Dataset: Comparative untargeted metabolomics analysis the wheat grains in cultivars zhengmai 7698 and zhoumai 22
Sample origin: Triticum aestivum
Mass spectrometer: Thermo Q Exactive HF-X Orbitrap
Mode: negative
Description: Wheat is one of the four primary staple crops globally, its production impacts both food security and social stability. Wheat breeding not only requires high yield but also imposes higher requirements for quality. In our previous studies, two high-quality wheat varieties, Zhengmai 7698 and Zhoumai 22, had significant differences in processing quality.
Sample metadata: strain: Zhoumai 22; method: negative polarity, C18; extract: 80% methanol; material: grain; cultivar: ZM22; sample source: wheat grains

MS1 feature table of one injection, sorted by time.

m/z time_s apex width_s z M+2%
419.014 383 2.9e6 56 - -
285.207 383 2.7e6 6 - -
387.239 383 2.7e6 7 - -
340.985 383 2.6e6 60 - -
511.040 383 2.6e6 34 - -
392.206 383 2.3e6 3 - -
433.030 383 1.9e6 69 - -
509.005 383 1.8e6 51 - -
480.992 383 1.7e6 46 - -
512.999 383 1.7e6 39 - -
455.033 383 1.7e6 37 - -
502.995 383 1.7e6 38 - -
422.989 383 1.5e6 44 - -
493.050 383 1.5e6 24 - -
324.218 384 9.9e6 5 1 -
355.001 384 4.6e6 53 - -
435.008 384 4.2e6 45 - -
471.008 384 4.0e6 37 - -
505.011 384 3.6e6 39 - -
501.036 384 3.5e6 32 - -
485.024 384 3.1e6 46 - -
311.259 384 3.1e6 8 - -
407.014 384 3.1e6 52 - -
533.006 384 2.9e6 39 - -
452.998 384 2.9e6 54 - -
529.031 384 2.8e6 36 - -
479.015 384 2.7e6 62 - -
485.005 384 2.6e6 55 - -
749.361 384 2.6e6 5 - -
442.996 384 2.5e6 57 - -
439.020 384 2.4e6 59 - -
579.029 384 2.4e6 35 - -
517.031 384 2.4e6 46 - -
525.019 384 2.2e6 50 - -
456.993 384 2.1e6 55 - -
209.118 384 2.1e6 5 - -
493.031 384 2.1e6 60 - -
454.995 384 2.0e6 61 - -
463.040 384 2.0e6 33 - -
541.032 384 2.0e6 35 - -
543.009 384 1.9e6 44 - -
559.022 384 1.8e6 35 - -
349.200 384 1.8e6 4 - -
493.240 384 1.7e6 7 - -
521.024 384 1.7e6 49 - -
523.021 384 1.6e6 31 - -
557.025 384 1.6e6 35 - -
448.986 384 1.6e6 39 - -
593.046 384 1.5e6 23 - -
453.036 384 1.5e6 36 - -
361.028 384 1.5e6 2 - -
423.237 385 5.5e6 10 1 -
298.994 385 5.1e6 53 - -
334.995 385 5.0e6 70 - -
363.007 385 4.9e6 54 - -
487.021 385 4.7e6 36 - -
451.002 385 4.4e6 50 - -
440.999 385 4.3e6 43 - -
375.007 385 3.8e6 57 - -
519.027 385 3.7e6 32 - -
394.995 385 3.5e6 47 - -
547.021 385 3.4e6 34 - -
537.018 385 3.4e6 37 - -
543.318 385 3.4e6 6 - -
387.008 385 3.3e6 57 - -
449.024 385 3.2e6 48 - -
429.017 385 3.1e6 53 - -
477.018 385 3.0e6 49 - -
461.006 385 2.9e6 57 - -
551.034 385 2.8e6 32 - -
499.021 385 2.8e6 49 - -
533.043 385 2.7e6 29 - -
545.025 385 2.7e6 32 - -
705.371 385 2.7e6 6 - -
420.992 385 2.5e6 59 - -
565.012 385 2.5e6 37 - -
569.025 385 2.5e6 41 - -
451.021 385 2.4e6 68 - -
527.015 385 2.3e6 46 - -
601.184 385 2.2e6 6 - -
475.002 385 2.1e6 65 - -
427.234 385 2.0e6 6 - -
521.005 385 1.9e6 45 - -
444.993 385 1.9e6 62 - -
446.989 385 1.7e6 49 - -
334.978 385 1.7e6 15 - -
611.036 385 1.6e6 32 - -
356.980 385 1.6e6 37 - -
470.989 385 1.5e6 42 - -
541.011 385 1.5e6 49 - -
585.018 385 1.4e6 23 - -
503.033 385 1.3e6 25 - -
251.092 385 6.0e6 4 - -
341.062 385 5.0e6 4 - -
473.005 385 4.2e6 46 - -
179.107 385 3.5e6 4 - -
463.002 385 3.1e6 49 - -
428.999 385 3.0e6 63 - -
389.291 385 2.8e6 5 - -
273.075 385 2.5e6 4 - -
391.021 385 2.4e6 59 - -
499.003 385 2.4e6 58 - -
491.015 385 2.3e6 68 - -
511.021 385 2.2e6 59 - -
501.018 385 2.1e6 66 - -
523.002 385 2.1e6 46 - -
555.008 385 2.1e6 40 - -
409.049 385 2.1e6 2 - -
597.018 385 2.0e6 38 - -
478.996 385 1.9e6 58 - -
476.999 385 1.9e6 58 - -
539.034 385 1.6e6 33 - -
595.020 385 1.5e6 12 - -
535.002 385 1.4e6 41 - -
355.211 386 5.1e6 5 - -
561.038 386 2.6e6 31 - -
501.000 386 2.4e6 52 - -
507.008 386 2.1e6 49 - -
311.187 386 1.8e6 4 - -
424.986 386 1.7e6 40 - -
378.198 386 1.4e6 2 - -
362.970 386 8.7e6 4 - -
392.998 386 3.3e6 56 - -
296.978 386 3.3e6 5 - -
372.992 386 2.9e6 63 - -
488.999 386 2.5e6 46 - -
509.024 386 2.4e6 47 - -
400.986 386 2.3e6 40 - -
535.021 386 2.1e6 41 - -
583.042 386 1.9e6 35 - -
547.059 386 1.6e6 20 - -
629.025 386 1.5e6 26 - -
589.323 387 3.2e6 5 - -
567.316 387 3.0e6 4 - -
409.012 387 3.0e6 65 - -
531.028 387 2.2e6 42 - -
565.051 387 1.9e6 30 - -
555.316 387 1.7e6 3 - -
567.028 387 1.7e6 33 - -
611.305 387 1.7e6 3 - -
587.014 387 1.6e6 37 - -
619.022 387 1.4e6 6 - -
255.066 387 9.8e6 4 - -
195.139 387 5.5e6 6 - -
487.328 387 5.2e6 9 1 -
314.143 387 2.4e6 4 - -
410.989 387 2.0e6 56 - -
483.026 387 1.6e6 26 - -
402.983 387 1.3e6 24 - -
261.111 388 9.6e6 5 - -
229.144 388 9.5e6 4 - -
485.312 388 8.7e6 10 1 -
223.134 388 3.2e6 4 - -
388.986 388 2.2e6 50 - -
298.977 388 2.2e6 23 - -
329.098 388 2.0e6 5 - -
364.986 388 1.9e6 68 - -
205.087 388 1.7e6 2 - -
251.126 389 4.9e6 4 - -
553.300 389 2.5e6 9 - -
249.077 389 2.1e6 4 - -
735.383 389 1.4e6 2 - -
547.350 389 5.3e6 6 1 -
497.005 389 2.3e6 64 - -
419.266 389 1.4e6 5 - -
223.028 390 8.1e6 12 - -
177.091 390 3.6e6 4 - -
358.131 390 1.5e6 3 - -
505.339 390 1.5e6 3 - -
338.234 390 1.3e6 2 - -
375.265 390 6.5e6 4 1 -
663.361 390 2.9e6 5 - -
539.015 390 1.4e6 32 - -
691.392 390 1.3e6 3 - -
341.197 391 2.2e6 5 - -
344.115 391 2.2e6 3 - -
421.029 391 1.8e6 43 - -
393.276 391 1.8e6 3 - -
412.986 391 1.7e6 49 - -
236.979 391 1.5e6 12 - -
643.043 391 1.4e6 19 - -
239.060 392 4.6e6 12 - -
464.999 392 2.3e6 65 - -
349.200 392 1.8e6 9 - -
423.287 393 8.0e6 5 1 -
267.197 393 3.6e6 4 - -
256.192 393 2.6e6 3 - -
571.311 393 2.3e6 5 - -
373.307 393 2.2e6 4 - -
401.156 393 2.0e6 3 - -
315.158 393 1.9e6 3 - -
209.129 393 2.2e6 3 - -
293.212 393 1.9e6 2 - -
515.186 393 1.5e6 2 - -
330.982 394 2.8e6 36 - -
237.150 394 1.9e6 5 - -
173.118 394 1.7e6 3 - -
591.029 394 1.3e6 20 - -
377.281 395 3.5e6 5 - -
394.976 395 2.9e6 5 - -
417.228 395 1.8e6 8 - -
397.167 395 1.4e6 2 - -
649.381 395 1.3e6 4 - -
505.339 395 2.1e6 5 - -
517.011 395 2.1e6 53 - -
619.021 395 1.5e6 21 - -
373.045 395 1.4e6 4 - -
289.181 396 5.7e6 6 - -
601.032 396 1.7e6 26 - -
265.148 396 1.5e6 14 - -
361.286 396 9.5e6 4 1 -
514.285 396 7.4e6 5 1 -
425.303 396 3.0e6 4 - -
353.233 396 2.0e6 8 - -
381.226 397 5.6e6 5 - -
331.153 397 3.9e6 4 - -
268.192 397 2.9e6 5 - -
377.159 397 2.9e6 4 - -
543.028 397 1.4e6 30 - -
661.032 397 1.3e6 25 - -
291.197 397 3.2e6 6 - -
255.079 397 2.8e6 4 - -
487.237 397 2.3e6 4 - -
445.182 398 5.1e6 5 1 -
331.189 398 5.0e6 5 - -
209.118 398 4.1e6 5 - -
513.170 398 3.5e6 5 - -
185.118 398 2.4e6 5 - -
581.158 398 2.0e6 4 - -
211.134 398 1.4e6 4 - -
236.105 399 8.6e6 4 - -
347.184 399 7.5e6 4 1 -
361.164 399 6.9e6 4 1 -
221.155 399 6.8e6 4 - -
220.147 399 3.7e6 4 - -
549.018 399 1.9e6 41 - -
415.172 399 1.3e6 3 - -
195.139 399 4.0e6 4 - -
239.129 399 3.2e6 4 - -
487.002 399 1.9e6 52 - -
529.011 399 1.8e6 46 - -
429.151 399 1.5e6 3 - -
187.133 400 6.7e6 4 - -
255.121 400 4.2e6 4 - -
524.999 400 1.4e6 26 - -
447.198 400 3.0e6 5 - -
515.186 400 1.7e6 5 - -
269.046 401 4.9e6 4 - -
327.088 401 1.8e6 3 - -
329.174 402 6.6e6 5 1 -
223.134 402 2.8e6 4 - -
443.167 402 2.8e6 4 - -
511.154 402 2.1e6 4 - -
437.216 402 1.9e6 4 - -
301.121 402 1.6e6 4 - -
369.228 402 4.4e6 5 - -
343.249 402 2.1e6 14 - -
352.250 403 2.4e6 5 - -
459.203 403 6.9e6 5 1 -
265.142 403 6.3e6 4 - -
531.354 403 1.4e6 4 - -
412.967 404 7.7e6 4 - -
526.833 404 6.3e6 4 - -
331.249 404 4.0e6 5 - -
528.831 404 2.9e6 4 - -
524.835 404 2.8e6 4 - -
287.187 404 2.2e6 4 - -
346.975 404 1.8e6 4 - -
393.228 404 1.3e6 3 - -
431.265 405 5.0e6 5 1 -
377.281 406 2.1e6 5 - -
390.240 407 3.2e6 4 - -
349.200 407 2.7e6 5 - -
283.061 407 2.6e6 4 - -
293.212 407 2.5e6 12 - -
227.165 407 1.8e6 5 - -
328.221 407 1.3e6 6 - -
295.192 408 5.5e6 4 - -
373.308 408 1.9e6 4 - -
270.208 409 4.7e6 4 - -
287.127 409 2.3e6 5 - -
249.150 409 2.1e6 6 - -
255.066 409 1.4e6 4 - -
363.179 409 1.3e6 4 - -
361.286 409 8.5e6 4 1 -
425.303 409 2.8e6 4 - -
291.160 409 2.4e6 4 - -
417.203 410 3.4e6 5 - -
349.215 411 4.3e6 5 - -
353.114 411 2.1e6 4 - -
351.212 411 1.4e6 4 - -
315.254 412 2.1e6 8 - -
267.160 412 1.9e6 5 - -
187.133 413 1.9e6 4 - -
387.275 414 3.1e6 5 - -
397.260 414 2.4e6 5 - -
295.228 414 1.4e6 5 - -
517.201 415 6.8e6 4 1 -
585.189 415 4.3e6 4 1 -
653.176 415 2.4e6 4 - -
371.197 415 2.0e6 4 - -
443.196 415 1.7e6 4 - -
511.184 415 1.4e6 4 - -
253.181 415 1.3e6 5 - -
323.223 416 1.5e6 6 - -
277.142 416 1.8e6 4 - -
251.165 417 2.0e6 15 - -
366.265 418 2.2e6 6 - -
409.258 419 1.9e6 5 - -
501.307 419 1.6e6 6 - -
341.270 419 5.5e6 5 1 -
257.176 421 3.1e6 4 - -
279.158 421 2.0e6 4 - -
447.198 422 3.9e6 8 1 -
583.173 422 1.9e6 6 - -
333.205 422 3.6e6 5 1 -
237.117 422 3.5e6 5 - -
543.297 423 6.9e6 4 1 7
395.205 423 2.1e6 8 - -
297.047 423 1.4e6 5 - -
487.328 423 1.3e6 5 - -
462.964 424 7.0e6 5 1 -
498.290 424 4.6e6 5 1 -
313.079 424 2.3e6 5 - -
269.131 424 1.6e6 4 - -
311.185 425 1.5e6 4 - -
417.229 426 4.6e6 5 1 -
243.197 426 3.4e6 5 - -
264.991 426 2.7e6 5 - -
396.243 426 1.7e6 5 - -
439.211 426 1.5e6 5 - -
537.272 426 2.3e6 5 1 -
293.176 428 3.7e6 5 1 -
371.292 428 2.4e6 5 1 -
515.185 429 2.4e6 6 1 -
353.234 429 2.2e6 8 - -
325.238 430 1.6e6 8 - -
293.212 431 2.7e6 6 1 -
367.150 431 1.5e6 4 - -
288.086 431 3.4e6 4 - -
277.181 431 2.5e6 4 - -
356.073 431 2.2e6 4 - -
299.163 431 1.6e6 4 - -
721.164 431 1.4e6 4 - -
449.214 432 9.9e6 4 1 -
335.221 432 8.6e6 5 1 -
517.201 432 6.8e6 4 1 -
585.189 432 4.5e6 4 1 -
295.228 432 4.0e6 5 1 -
397.191 432 3.4e6 4 1 -
183.138 432 3.4e6 4 - -
653.176 432 2.2e6 4 - -
371.197 432 1.8e6 4 - -
413.255 432 1.4e6 5 - -
282.981 432 1.4e6 5 - -
649.467 432 1.3e6 3 - -
185.078 432 1.5e6 4 - -
277.145 433 2.4e6 5 - -
407.281 435 2.9e6 4 1 -
365.270 435 5.5e6 4 1 -
449.231 435 2.3e6 7 1 -
580.326 436 2.9e6 7 1 -
596.321 436 2.7e6 5 1 -
397.260 436 1.3e6 5 - -
201.113 438 3.0e6 4 - -
239.067 438 1.3e6 4 - -
247.170 438 2.8e6 4 1 -
355.119 438 1.7e6 4 - -
487.307 439 2.4e6 15 - -
293.173 440 2.9e6 4 1 -
356.244 440 1.6e6 5 - -
271.192 441 4.6e6 4 1 11
283.192 441 1.4e6 5 - -
433.257 441 1.3e6 5 - -
215.165 442 8.5e6 4 1 -
283.153 442 5.1e6 4 1 -
447.312 442 1.6e6 5 1 -
160.976 443 7.9e6 167 - -
389.281 443 2.2e6 5 1 -
267.197 444 3.6e6 6 1 -
341.270 444 1.3e6 5 - -
315.254 445 6.9e6 5 1 -
383.242 445 1.8e6 5 1 -
381.265 445 1.6e6 4 - -
369.228 445 1.5e6 5 - -
309.207 446 4.2e6 8 - -
257.212 446 1.4e6 10 - -
468.971 447 4.6e6 5 1 -
512.960 447 1.8e6 5 - -
304.914 447 1.8e6 123 - -
377.194 447 1.5e6 8 - -
403.297 448 1.4e6 4 - -
475.270 449 3.0e6 4 1 -
431.265 449 1.9e6 4 1 -
569.168 449 1.4e6 5 - -
553.205 449 1.3e6 4 - -
415.270 449 4.1e6 7 1 -
643.173 449 3.6e6 5 1 -
665.155 449 2.5e6 5 1 -
347.223 450 5.7e6 4 1 -
